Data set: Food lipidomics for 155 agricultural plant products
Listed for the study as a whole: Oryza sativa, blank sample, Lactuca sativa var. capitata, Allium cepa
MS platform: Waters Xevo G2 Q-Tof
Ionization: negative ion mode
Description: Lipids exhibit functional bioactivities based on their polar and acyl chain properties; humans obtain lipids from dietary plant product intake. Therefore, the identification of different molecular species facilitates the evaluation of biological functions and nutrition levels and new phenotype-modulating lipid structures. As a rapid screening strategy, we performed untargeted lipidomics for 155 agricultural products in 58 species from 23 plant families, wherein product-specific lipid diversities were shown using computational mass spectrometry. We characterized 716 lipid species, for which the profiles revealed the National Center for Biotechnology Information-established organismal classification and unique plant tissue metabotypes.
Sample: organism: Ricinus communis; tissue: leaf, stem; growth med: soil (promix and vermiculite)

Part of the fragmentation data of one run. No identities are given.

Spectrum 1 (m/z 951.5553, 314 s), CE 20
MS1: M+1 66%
m/z 483.2046 = 2; 526.1848 = 15; 527.1886 = 6; 527.2469 = 2; 539.1909 = 3; 540.2072 = 6; 541.1609 = 8; 541.2194 = 22; 542.2078 = 14; 543.2127 = 4; 612.2255 = 4; 613.2360 = 5; 614.2238 = 3; 891.5376 = 6; 892.5353 = 4; 893.5453 = 3; 934.7096 = 2; 951.5500 = 100

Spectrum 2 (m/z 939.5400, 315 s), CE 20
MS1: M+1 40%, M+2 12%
m/z 526.1917 = 12; 527.1931 = 12; 528.1931 = 7; 540.2056 = 7; 541.2133 = 27; 542.2156 = 30; 543.2158 = 16; 544.2215 = 4; 612.2284 = 3; 613.2337 = 8; 614.2358 = 7; 615.2286 = 4; 891.5430 = 4; 892.5402 = 10; 893.5458 = 8; 894.5439 = 3; 937.5449 = 46; 939.5470 = 100

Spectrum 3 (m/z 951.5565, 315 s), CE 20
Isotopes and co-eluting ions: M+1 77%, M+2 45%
m/z 526.1955 = 11; 527.2009 = 6; 528.1838 = 3; 539.1912 = 3; 540.2026 = 6; 541.2083 = 32; 542.2040 = 15; 543.2084 = 4; 563.3858 = 5; 595.2191 = 2; 612.2250 = 5; 613.2363 = 3; 614.2583 = 2; 891.5232 = 6; 891.7653 = 3; 892.5280 = 4; 893.5590 = 4; 951.5587 = 100

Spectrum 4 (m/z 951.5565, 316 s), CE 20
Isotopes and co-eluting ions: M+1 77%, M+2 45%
m/z 468.1883 = 5; 526.1944 = 9; 527.1854 = 8; 528.1860 = 2; 539.2182 = 2; 540.2133 = 10; 541.2145 = 38; 542.2090 = 12; 543.2133 = 4; 595.2251 = 2; 612.2238 = 2; 612.2843 = 2; 613.2321 = 5; 614.2385 = 3; 891.5378 = 6; 892.5540 = 4; 893.5394 = 4; 951.5575 = 100

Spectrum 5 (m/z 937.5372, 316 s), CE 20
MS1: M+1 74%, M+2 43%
m/z 483.2066 = 1; 526.1882 = 12; 527.1918 = 6; 528.1946 = 2; 537.2164 = 1; 539.1980 = 2; 540.2025 = 7; 541.2121 = 29; 542.2148 = 14; 543.2135 = 6; 595.2183 = 1; 612.2256 = 5; 613.2335 = 6; 614.2358 = 3; 891.5311 = 9; 892.5358 = 6; 893.5393 = 5; 937.5378 = 100

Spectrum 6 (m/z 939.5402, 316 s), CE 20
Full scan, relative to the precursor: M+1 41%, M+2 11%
m/z 526.1871 = 12; 527.1913 = 12; 528.1877 = 6; 539.2108 = 3; 540.2046 = 7; 541.2119 = 25; 542.2150 = 28; 543.2139 = 17; 544.2175 = 5; 612.2200 = 4; 613.2273 = 7; 614.2285 = 7; 891.5363 = 3; 892.5332 = 11; 893.5417 = 8; 894.5376 = 3; 937.5385 = 45; 939.5419 = 100

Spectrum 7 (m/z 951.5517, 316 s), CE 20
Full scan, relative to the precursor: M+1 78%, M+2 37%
m/z 468.1755 = 4; 470.1907 = 2; 483.2101 = 4; 484.2180 = 4; 525.1816 = 3; 526.1838 = 5; 527.1871 = 6; 539.2033 = 2; 540.2164 = 11; 541.2086 = 35; 542.2164 = 11; 543.2114 = 5; 612.2370 = 5; 613.2184 = 6; 614.2429 = 3; 891.5472 = 7; 892.5381 = 3; 951.5549 = 100

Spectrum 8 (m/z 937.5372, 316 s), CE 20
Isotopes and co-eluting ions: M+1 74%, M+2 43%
m/z 483.2163 = 1; 526.1888 = 11; 527.1945 = 6; 528.1884 = 2; 539.1999 = 1; 540.2056 = 7; 541.2124 = 29; 542.2159 = 15; 543.2144 = 5; 595.2307 = 1; 612.2299 = 5; 613.2364 = 5; 614.2386 = 3; 615.2408 = 1; 891.5358 = 8; 892.5347 = 6; 893.5358 = 4; 937.5402 = 100

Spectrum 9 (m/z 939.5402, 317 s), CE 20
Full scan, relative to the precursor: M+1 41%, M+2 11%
m/z 526.1898 = 12; 527.1920 = 12; 528.1921 = 7; 537.2193 = 3; 540.2062 = 7; 541.2120 = 28; 542.2147 = 28; 543.2134 = 16; 544.2137 = 4; 612.2322 = 4; 613.2288 = 8; 614.2328 = 7; 615.2324 = 4; 891.5327 = 3; 892.5343 = 12; 893.5400 = 7; 937.5416 = 43; 939.5428 = 100

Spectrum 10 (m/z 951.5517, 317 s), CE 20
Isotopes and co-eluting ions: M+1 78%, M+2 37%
m/z 468.1822 = 2; 484.2318 = 2; 526.1957 = 16; 527.1859 = 3; 528.1970 = 2; 538.2107 = 2; 540.2084 = 6; 541.2133 = 36; 542.2149 = 15; 612.2187 = 3; 613.2094 = 4; 613.2611 = 4; 614.1968 = 2; 616.2333 = 3; 891.5245 = 6; 892.5370 = 4; 893.5200 = 3; 951.5596 = 100

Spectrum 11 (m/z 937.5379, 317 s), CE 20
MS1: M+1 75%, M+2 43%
m/z 483.2017 = 1; 526.1877 = 11; 527.1899 = 5; 528.1905 = 3; 537.2051 = 1; 539.1976 = 1; 540.2009 = 7; 541.2111 = 31; 542.2137 = 15; 543.2141 = 6; 595.2140 = 1; 612.2256 = 5; 613.2275 = 6; 614.2290 = 3; 891.5312 = 8; 892.5339 = 6; 893.5346 = 4; 937.5378 = 100

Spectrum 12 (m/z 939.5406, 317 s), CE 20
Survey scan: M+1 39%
m/z 526.1927 = 12; 527.1931 = 10; 528.1922 = 6; 540.2037 = 5; 541.2117 = 30; 542.2146 = 26; 543.2157 = 15; 544.2124 = 4; 612.2298 = 4; 613.2296 = 6; 614.2330 = 7; 615.2369 = 4; 891.5349 = 3; 892.5365 = 10; 893.5367 = 8; 894.5397 = 3; 937.5415 = 46; 939.5435 = 100

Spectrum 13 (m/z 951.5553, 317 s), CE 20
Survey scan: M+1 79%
m/z 468.1668 = 2; 508.2121 = 2; 526.1921 = 7; 527.1963 = 3; 528.1961 = 2; 540.2059 = 7; 541.2078 = 18; 542.2186 = 23; 543.2006 = 5; 544.1824 = 2; 577.4681 = 4; 612.2114 = 4; 613.2302 = 6; 614.2448 = 4; 891.5196 = 8; 892.5455 = 6; 893.5062 = 3; 951.5545 = 100

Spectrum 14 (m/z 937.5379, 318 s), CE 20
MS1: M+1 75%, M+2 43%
m/z 483.2115 = 1; 509.1826 = 1; 526.1890 = 12; 527.1929 = 6; 528.1934 = 2; 539.1958 = 1; 540.2026 = 6; 541.2122 = 28; 542.2138 = 14; 543.2176 = 5; 612.2275 = 5; 613.2316 = 5; 614.2313 = 2; 615.2361 = 1; 891.5333 = 8; 892.5385 = 6; 893.5325 = 3; 937.5402 = 100

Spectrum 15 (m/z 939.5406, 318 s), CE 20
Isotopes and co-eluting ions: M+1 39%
m/z 526.1888 = 13; 527.1915 = 12; 528.1889 = 8; 540.2042 = 5; 541.2115 = 32; 542.2133 = 32; 543.2120 = 19; 544.2133 = 4; 612.2331 = 4; 613.2339 = 8; 614.2367 = 6; 615.2338 = 4; 891.5324 = 3; 892.5351 = 10; 893.5354 = 7; 894.5383 = 2; 937.5372 = 50; 939.5408 = 100

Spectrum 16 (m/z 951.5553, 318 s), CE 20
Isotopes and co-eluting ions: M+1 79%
m/z 497.1904 = 5; 508.1903 = 2; 526.1857 = 16; 527.1781 = 2; 528.2014 = 20; 531.2267 = 3; 540.2036 = 9; 540.3124 = 3; 541.1571 = 3; 541.2078 = 31; 542.2148 = 31; 543.2114 = 3; 553.2103 = 5; 612.2315 = 9; 613.2428 = 9; 891.5198 = 4; 892.5540 = 15; 951.5535 = 100

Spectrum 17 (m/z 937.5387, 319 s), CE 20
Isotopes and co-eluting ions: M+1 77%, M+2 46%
m/z 483.2135 = 1; 509.1850 = 1; 526.1896 = 10; 527.1909 = 5; 528.1892 = 2; 539.2010 = 1; 540.2046 = 8; 541.2114 = 30; 542.2122 = 14; 543.2108 = 6; 612.2302 = 4; 613.2306 = 5; 614.2394 = 4; 681.1584 = 1; 891.5362 = 9; 892.5316 = 8; 893.5352 = 4; 937.5357 = 100

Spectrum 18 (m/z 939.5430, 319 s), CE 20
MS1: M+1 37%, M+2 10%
m/z 526.1860 = 11; 527.1906 = 13; 528.1904 = 6; 529.1941 = 2; 540.2014 = 6; 541.2117 = 25; 542.2106 = 34; 543.2100 = 16; 544.2068 = 5; 612.2307 = 2; 613.2242 = 9; 614.2363 = 6; 891.5298 = 3; 892.5360 = 12; 893.5389 = 8; 894.5358 = 4; 937.5394 = 43; 939.5392 = 100

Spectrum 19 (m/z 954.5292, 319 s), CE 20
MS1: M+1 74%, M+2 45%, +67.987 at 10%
m/z 249.7234 = 3; 324.0718 = 3; 333.2441 = 8; 495.1992 = 2; 527.2082 = 1; 529.1938 = 5; 540.2115 = 2; 542.2205 = 5; 543.2236 = 2; 597.2434 = 2; 614.2659 = 3; 616.2497 = 2; 616.4041 = 5; 629.1957 = 2; 892.5385 = 3; 952.4807 = 2; 952.5754 = 15; 954.5319 = 100

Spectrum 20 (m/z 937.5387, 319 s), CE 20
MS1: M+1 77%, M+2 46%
m/z 468.1760 = 1; 526.1915 = 11; 527.1920 = 7; 528.1935 = 1; 536.2098 = 1; 537.2157 = 1; 540.2078 = 6; 541.2136 = 24; 542.2159 = 13; 542.5121 = 1; 543.2124 = 4; 612.2304 = 5; 613.2267 = 6; 614.2422 = 3; 891.5361 = 6; 892.5334 = 4; 893.5244 = 4; 937.5389 = 100

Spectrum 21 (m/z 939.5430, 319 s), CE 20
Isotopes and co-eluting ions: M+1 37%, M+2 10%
m/z 526.1889 = 10; 527.1902 = 9; 528.1891 = 5; 540.2016 = 5; 541.2142 = 22; 542.2147 = 24; 543.2190 = 14; 544.2179 = 3; 612.2212 = 3; 613.2300 = 7; 614.2327 = 6; 615.2294 = 3; 891.5279 = 5; 892.5419 = 10; 893.5318 = 6; 894.5413 = 3; 937.5401 = 46; 939.5435 = 100

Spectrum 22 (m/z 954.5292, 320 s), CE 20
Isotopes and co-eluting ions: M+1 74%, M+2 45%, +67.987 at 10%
m/z 190.9274 = 6; 333.2339 = 6; 352.2405 = 15; 456.8247 = 4; 527.1864 = 7; 527.2130 = 10; 528.1892 = 9; 535.5880 = 4; 542.1850 = 6; 543.2012 = 9; 555.1850 = 6; 556.1794 = 5; 613.2083 = 13; 615.2200 = 5; 627.2023 = 4; 892.5141 = 4; 952.5540 = 20; 954.5186 = 100

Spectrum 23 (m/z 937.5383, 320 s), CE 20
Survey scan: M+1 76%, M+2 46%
m/z 468.1785 = 1; 526.1844 = 11; 526.3324 = 2; 527.1927 = 6; 528.1999 = 2; 537.2127 = 2; 539.2059 = 2; 540.2131 = 5; 541.2086 = 31; 542.2150 = 14; 543.2152 = 5; 612.2187 = 7; 613.2421 = 7; 614.2402 = 4; 891.5381 = 7; 892.5372 = 7; 893.5465 = 4; 937.5389 = 100

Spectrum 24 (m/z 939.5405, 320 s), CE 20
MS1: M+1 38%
m/z 522.8086 = 3; 526.1904 = 13; 527.1912 = 17; 528.1863 = 9; 540.1989 = 9; 541.2136 = 38; 542.2147 = 31; 543.2053 = 19; 544.2162 = 5; 612.1602 = 3; 612.2280 = 5; 613.2341 = 8; 614.2299 = 4; 615.2364 = 4; 892.5420 = 16; 893.5271 = 5; 937.5457 = 50; 939.5460 = 100

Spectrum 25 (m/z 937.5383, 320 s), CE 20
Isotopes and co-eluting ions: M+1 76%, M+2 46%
m/z 526.1919 = 11; 527.2037 = 5; 528.1898 = 3; 539.1953 = 2; 540.2012 = 5; 541.2156 = 21; 542.2126 = 13; 543.2172 = 4; 597.2360 = 2; 612.2352 = 4; 613.2377 = 4; 614.2225 = 3; 891.5402 = 6; 891.6783 = 1; 892.5351 = 5; 892.8589 = 1; 893.5447 = 3; 937.5401 = 100

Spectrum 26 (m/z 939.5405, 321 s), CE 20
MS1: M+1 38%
m/z 526.1748 = 4; 527.1928 = 9; 528.1910 = 4; 529.1729 = 3; 540.1969 = 4; 541.2103 = 29; 542.2139 = 18; 543.2088 = 9; 544.2076 = 3; 612.2053 = 3; 614.2310 = 5; 891.5205 = 5; 892.4998 = 8; 892.5475 = 7; 893.5276 = 9; 894.5355 = 4; 937.5390 = 47; 939.5400 = 100

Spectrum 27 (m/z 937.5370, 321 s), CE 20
m/z 510.1890 = 1; 526.1964 = 12; 526.2842 = 1; 527.1835 = 8; 528.2025 = 2; 532.5843 = 3; 536.2110 = 1; 540.2106 = 4; 541.2068 = 24; 542.2097 = 16; 543.2240 = 9; 612.2253 = 4; 613.2460 = 3; 614.2480 = 4; 891.5286 = 6; 892.5394 = 7; 895.5376 = 1; 937.5411 = 100

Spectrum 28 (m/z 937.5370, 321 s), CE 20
m/z 509.1952 = 2; 526.1851 = 10; 527.1936 = 5; 528.1838 = 3; 537.2170 = 2; 540.2054 = 6; 541.2139 = 22; 542.2249 = 17; 543.2104 = 3; 596.2233 = 3; 612.2233 = 5; 613.2275 = 9; 614.2407 = 2; 891.4984 = 3; 891.5471 = 5; 892.5403 = 5; 893.5387 = 3; 937.5433 = 100

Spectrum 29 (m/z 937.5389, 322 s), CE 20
m/z 526.1866 = 11; 526.2116 = 17; 527.1937 = 4; 528.1945 = 3; 540.1929 = 14; 541.2128 = 25; 542.2070 = 11; 543.2100 = 6; 565.2112 = 2; 569.2646 = 2; 580.1973 = 2; 612.2232 = 2; 612.2777 = 3; 613.2347 = 4; 614.2382 = 1; 891.5359 = 10; 892.5601 = 4; 937.5413 = 100

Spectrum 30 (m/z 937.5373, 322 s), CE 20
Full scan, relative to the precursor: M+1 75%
m/z 468.1795 = 2; 526.1746 = 6; 527.1992 = 3; 528.1815 = 1; 540.1998 = 6; 540.3891 = 4; 541.2151 = 15; 542.2111 = 13; 543.2047 = 2; 563.1935 = 1; 612.2253 = 2; 613.2272 = 8; 614.2220 = 3; 615.2503 = 2; 891.5312 = 3; 892.5036 = 4; 893.5377 = 4; 937.5411 = 100

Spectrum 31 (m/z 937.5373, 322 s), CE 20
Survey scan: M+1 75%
m/z 178.8460 = 2; 445.8631 = 1; 468.1371 = 1; 526.2014 = 10; 528.2083 = 3; 540.1912 = 3; 540.2228 = 3; 541.2173 = 23; 541.2612 = 2; 542.2280 = 5; 580.2206 = 1; 612.2181 = 5; 694.6936 = 2; 827.6063 = 1; 828.8237 = 2; 891.5609 = 2; 892.5250 = 3; 937.5401 = 100

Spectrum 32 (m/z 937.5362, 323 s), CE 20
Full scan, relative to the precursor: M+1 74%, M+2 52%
m/z 526.1926 = 14; 527.1958 = 5; 528.1995 = 4; 539.2062 = 4; 540.2272 = 3; 541.2103 = 18; 542.2055 = 13; 543.1899 = 2; 543.2159 = 2; 581.2230 = 3; 584.2227 = 16; 595.2198 = 3; 596.2269 = 4; 892.5084 = 3; 893.5590 = 5; 894.5627 = 3; 897.6064 = 3; 937.5410 = 100

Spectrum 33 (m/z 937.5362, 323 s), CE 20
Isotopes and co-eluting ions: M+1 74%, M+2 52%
m/z 182.8930 = 3; 509.4454 = 7; 526.1885 = 13; 528.1929 = 4; 539.1746 = 2; 540.2067 = 5; 540.2227 = 2; 541.2069 = 39; 542.2178 = 13; 542.3801 = 5; 543.2144 = 6; 612.2206 = 3; 613.2326 = 11; 614.2021 = 4; 642.2052 = 3; 891.5284 = 9; 892.5258 = 4; 937.5402 = 100

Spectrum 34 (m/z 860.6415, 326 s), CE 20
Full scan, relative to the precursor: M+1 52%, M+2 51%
m/z 179.0297 = 2; 179.0541 = 2; 219.1976 = 2; 261.2313 = 3; 278.2510 = 4; 306.2508 = 6; 365.3368 = 2; 415.2207 = 1; 644.6019 = 18; 645.6078 = 8; 663.6198 = 3; 772.5368 = 6; 824.5848 = 2; 824.6632 = 51; 824.7473 = 3; 825.6638 = 26; 826.6757 = 9; 860.6381 = 100

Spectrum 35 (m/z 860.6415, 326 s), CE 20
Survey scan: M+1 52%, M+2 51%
m/z 101.0189 = 5; 119.0306 = 6; 120.0382 = 4; 161.0473 = 7; 179.0564 = 4; 278.2512 = 3; 279.2094 = 3; 383.3565 = 6; 408.3920 = 11; 424.3663 = 6; 644.5841 = 34; 645.5936 = 10; 662.6096 = 24; 662.8735 = 14; 824.6711 = 88; 825.6600 = 32; 826.6897 = 7; 860.6332 = 100

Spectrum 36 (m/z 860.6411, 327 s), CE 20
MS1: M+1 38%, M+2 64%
m/z 119.0322 = 3; 180.0549 = 4; 306.2464 = 5; 338.3513 = 5; 383.3464 = 3; 447.0378 = 3; 452.3943 = 3; 644.5991 = 31; 645.6075 = 11; 646.6111 = 6; 662.5952 = 6; 663.6258 = 3; 824.6736 = 77; 825.6605 = 40; 826.6763 = 8; 826.7323 = 4; 841.4194 = 7; 860.6401 = 100

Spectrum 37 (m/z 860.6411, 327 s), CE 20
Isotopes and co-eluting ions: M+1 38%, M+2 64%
m/z 101.0259 = 6; 119.0331 = 7; 276.2383 = 5; 278.2477 = 4; 279.2190 = 5; 307.2542 = 5; 308.2062 = 6; 383.3767 = 26; 644.5983 = 38; 645.5892 = 6; 645.6210 = 12; 662.6259 = 11; 663.6022 = 7; 824.6652 = 94; 825.6647 = 62; 826.6263 = 11; 826.6756 = 5; 860.6452 = 100

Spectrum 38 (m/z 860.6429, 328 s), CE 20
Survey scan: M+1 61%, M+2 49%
m/z 101.0193 = 57; 119.0381 = 5; 131.0303 = 6; 143.0068 = 5; 337.3515 = 5; 368.3609 = 5; 436.3741 = 6; 627.6249 = 9; 644.6028 = 8; 645.6158 = 14; 662.5966 = 12; 787.2563 = 4; 824.6741 = 100; 825.6415 = 15; 825.6801 = 32; 826.6838 = 7; 827.7369 = 4; 860.6467 = 99

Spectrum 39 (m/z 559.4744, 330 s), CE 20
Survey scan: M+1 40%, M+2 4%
m/z 125.0236 = 100; 126.0288 = 4; 449.4746 = 14; 473.4812 = 11; 474.4740 = 8; 515.4919 = 40; 516.3466 = 6; 516.4937 = 8; 517.3959 = 3; 517.4919 = 3; 518.4805 = 2; 559.4795 = 86

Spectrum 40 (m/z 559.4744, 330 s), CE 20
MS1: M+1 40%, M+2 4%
m/z 123.0308 = 3; 125.0235 = 100; 126.0235 = 3; 126.0317 = 4; 434.4648 = 3; 449.4644 = 11; 450.4806 = 3; 473.4865 = 19; 474.4851 = 2; 515.4821 = 39; 516.4924 = 9; 517.4926 = 4; 559.4787 = 92

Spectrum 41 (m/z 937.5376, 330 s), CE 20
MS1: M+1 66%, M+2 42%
m/z 468.1797 = 2; 526.1889 = 14; 526.3439 = 2; 527.1996 = 3; 528.1771 = 2; 528.1981 = 5; 540.2009 = 7; 541.2173 = 34; 542.2113 = 14; 543.2101 = 5; 613.2155 = 2; 686.5178 = 2; 890.8691 = 4; 891.5339 = 5; 892.5232 = 9; 892.5781 = 5; 893.5182 = 5; 937.5386 = 100

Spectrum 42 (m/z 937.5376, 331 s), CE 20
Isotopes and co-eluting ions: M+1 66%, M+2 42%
m/z 526.1849 = 11; 527.1805 = 5; 528.1852 = 3; 540.1939 = 4; 541.2141 = 22; 542.2167 = 11; 543.2202 = 4; 544.2097 = 1; 553.4799 = 2; 564.2045 = 1; 612.2209 = 4; 613.2347 = 3; 614.2246 = 3; 851.5177 = 3; 891.5215 = 5; 892.5522 = 4; 893.5225 = 3; 937.5425 = 100

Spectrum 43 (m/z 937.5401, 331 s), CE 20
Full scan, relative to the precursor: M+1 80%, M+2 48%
m/z 478.3125 = 1; 521.1879 = 1; 526.1889 = 16; 527.1871 = 6; 527.2132 = 4; 540.1938 = 8; 541.2141 = 35; 542.2095 = 15; 543.2089 = 4; 612.2429 = 3; 612.5808 = 1; 613.2358 = 6; 614.2477 = 3; 891.5291 = 7; 892.5387 = 9; 893.5398 = 5; 922.2229 = 5; 937.5403 = 100

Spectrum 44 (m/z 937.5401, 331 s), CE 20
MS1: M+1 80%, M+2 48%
m/z 483.2188 = 1; 526.1874 = 15; 527.1909 = 10; 528.1973 = 2; 537.2198 = 1; 540.1993 = 7; 541.2086 = 30; 542.2145 = 13; 543.2087 = 5; 544.2244 = 1; 595.2266 = 1; 612.2291 = 4; 613.2412 = 7; 614.2393 = 3; 891.5224 = 9; 892.5278 = 6; 893.5529 = 2; 937.5370 = 100

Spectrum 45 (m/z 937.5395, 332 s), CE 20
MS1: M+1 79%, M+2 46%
m/z 526.1932 = 14; 527.1884 = 6; 527.2141 = 2; 528.1824 = 2; 539.2014 = 2; 540.2027 = 8; 541.2126 = 33; 542.2098 = 17; 543.2156 = 5; 612.2351 = 4; 613.2304 = 6; 614.2329 = 4; 891.5329 = 7; 892.4860 = 2; 892.5386 = 5; 893.5259 = 4; 906.7675 = 2; 937.5419 = 100

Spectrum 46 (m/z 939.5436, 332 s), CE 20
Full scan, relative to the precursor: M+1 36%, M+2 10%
m/z 526.1934 = 16; 527.1891 = 13; 528.1901 = 12; 540.2037 = 6; 541.2124 = 36; 542.2119 = 27; 543.2053 = 16; 544.2200 = 3; 612.2261 = 3; 613.2172 = 8; 614.2455 = 7; 615.2400 = 2; 891.5879 = 3; 892.5425 = 12; 893.5374 = 11; 894.5340 = 3; 937.5341 = 47; 939.5452 = 100

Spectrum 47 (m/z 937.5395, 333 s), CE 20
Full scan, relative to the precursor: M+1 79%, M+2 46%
m/z 484.1978 = 1; 526.1890 = 13; 527.1895 = 4; 528.1951 = 1; 537.2112 = 2; 539.2104 = 1; 540.1989 = 7; 541.2137 = 26; 542.2130 = 12; 543.2155 = 5; 612.2291 = 3; 613.2321 = 6; 614.2405 = 2; 615.2393 = 2; 891.5399 = 7; 892.5315 = 6; 893.5452 = 2; 937.5409 = 100

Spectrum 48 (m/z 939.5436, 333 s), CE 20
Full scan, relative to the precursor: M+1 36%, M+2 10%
m/z 526.1868 = 17; 527.1920 = 15; 528.1924 = 6; 540.2056 = 4; 541.2137 = 27; 542.2092 = 25; 543.2142 = 13; 544.2106 = 3; 581.1611 = 3; 612.2274 = 3; 613.2354 = 4; 614.2360 = 3; 891.5197 = 3; 892.5367 = 7; 893.5422 = 8; 894.5269 = 3; 937.5410 = 38; 939.5366 = 100

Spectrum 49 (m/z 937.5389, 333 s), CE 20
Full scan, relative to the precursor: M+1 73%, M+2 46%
m/z 526.1913 = 14; 527.1918 = 5; 528.1970 = 2; 537.2195 = 1; 539.2042 = 1; 540.2029 = 6; 540.4037 = 1; 541.2123 = 31; 542.2127 = 13; 543.2106 = 5; 612.2245 = 6; 612.3322 = 1; 613.2281 = 4; 614.2401 = 3; 891.5299 = 7; 892.5318 = 5; 893.5333 = 2; 937.5370 = 100

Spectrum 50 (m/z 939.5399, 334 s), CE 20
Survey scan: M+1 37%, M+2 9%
m/z 482.1959 = 2; 526.1876 = 13; 527.1943 = 9; 528.1847 = 6; 540.2068 = 10; 541.2089 = 37; 542.2136 = 33; 543.2164 = 13; 544.2149 = 4; 612.2240 = 3; 613.2333 = 7; 614.2370 = 7; 628.0087 = 2; 892.5369 = 7; 893.5386 = 5; 894.5411 = 7; 937.5397 = 40; 939.5424 = 100

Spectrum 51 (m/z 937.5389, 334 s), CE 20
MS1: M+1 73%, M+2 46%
m/z 482.2006 = 1; 526.1914 = 14; 527.1829 = 5; 528.1912 = 2; 536.2026 = 1; 538.2390 = 1; 539.1910 = 1; 540.2004 = 7; 541.2136 = 28; 542.2142 = 10; 543.2155 = 6; 612.2269 = 4; 613.2333 = 4; 614.2353 = 3; 891.5261 = 7; 892.5304 = 6; 893.5333 = 3; 937.5383 = 100

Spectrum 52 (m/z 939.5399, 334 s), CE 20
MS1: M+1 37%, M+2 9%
m/z 483.2020 = 2; 526.1905 = 15; 527.1721 = 3; 527.1943 = 8; 528.1888 = 9; 540.1974 = 7; 541.2088 = 29; 542.2099 = 28; 543.2160 = 18; 544.2170 = 4; 612.2259 = 3; 613.2305 = 8; 614.2330 = 9; 891.5480 = 3; 892.5308 = 8; 893.5464 = 6; 937.5444 = 47; 939.5430 = 100

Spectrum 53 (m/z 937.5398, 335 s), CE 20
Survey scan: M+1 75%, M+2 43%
m/z 526.1869 = 16; 527.1936 = 6; 528.1849 = 1; 539.1919 = 1; 540.2036 = 6; 541.2109 = 27; 542.2139 = 15; 543.2153 = 5; 555.2076 = 2; 563.1855 = 1; 612.2291 = 5; 612.3812 = 1; 613.2356 = 7; 614.2342 = 3; 891.5303 = 7; 892.5355 = 4; 893.5153 = 1; 937.5369 = 100

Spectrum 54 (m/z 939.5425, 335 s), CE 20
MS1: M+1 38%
m/z 483.1933 = 3; 526.1894 = 9; 527.1940 = 9; 528.1832 = 10; 540.1961 = 5; 541.2101 = 30; 542.2104 = 28; 543.2125 = 18; 544.1957 = 5; 612.2245 = 3; 613.2250 = 8; 614.2314 = 6; 891.5255 = 4; 892.5371 = 11; 893.5378 = 9; 922.9232 = 3; 937.5391 = 44; 939.5406 = 100

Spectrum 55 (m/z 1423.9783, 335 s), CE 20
m/z 531.4501 = 100; 531.5907 = 3; 532.4467 = 27; 691.3965 = 2; 1423.9921 = 94

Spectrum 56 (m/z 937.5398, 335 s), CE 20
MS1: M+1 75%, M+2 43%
m/z 526.1909 = 12; 527.1878 = 5; 528.1814 = 3; 539.2039 = 1; 540.2020 = 6; 541.2098 = 25; 542.2214 = 14; 543.2134 = 5; 555.2300 = 1; 581.1852 = 1; 612.2248 = 3; 613.2325 = 5; 614.2368 = 2; 891.5275 = 6; 892.5266 = 6; 893.5410 = 4; 921.5441 = 2; 937.5416 = 100

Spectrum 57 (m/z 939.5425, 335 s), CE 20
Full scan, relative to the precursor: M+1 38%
m/z 526.1864 = 11; 527.1880 = 11; 528.1838 = 9; 540.1967 = 4; 541.2106 = 28; 542.2150 = 28; 543.2128 = 16; 544.2085 = 3; 570.2581 = 3; 613.2302 = 4; 614.2263 = 7; 614.2510 = 2; 616.2356 = 3; 892.5232 = 7; 893.5428 = 4; 894.5562 = 3; 937.5392 = 41; 939.5425 = 100

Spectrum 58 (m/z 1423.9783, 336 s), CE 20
m/z 531.4442 = 100; 532.4398 = 23; 533.4608 = 3; 1423.9762 = 82

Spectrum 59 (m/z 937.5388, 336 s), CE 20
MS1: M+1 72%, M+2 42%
m/z 526.1904 = 11; 527.1880 = 6; 528.1874 = 1; 536.2025 = 1; 537.2152 = 1; 539.2083 = 2; 540.1951 = 5; 541.2128 = 29; 542.2125 = 15; 543.2122 = 5; 612.2322 = 1; 613.2265 = 6; 614.2368 = 3; 615.2456 = 1; 891.5317 = 7; 892.5399 = 5; 893.5439 = 2; 937.5394 = 100

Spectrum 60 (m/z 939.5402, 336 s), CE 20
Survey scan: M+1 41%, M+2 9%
m/z 526.1919 = 11; 527.1967 = 18; 528.1956 = 10; 540.2051 = 6; 541.2116 = 21; 542.2201 = 24; 543.1893 = 9; 543.2200 = 12; 544.2266 = 5; 613.2311 = 4; 614.2416 = 4; 615.2301 = 4; 891.5298 = 5; 892.5402 = 8; 892.5927 = 3; 893.5426 = 6; 937.5401 = 50; 939.5450 = 100
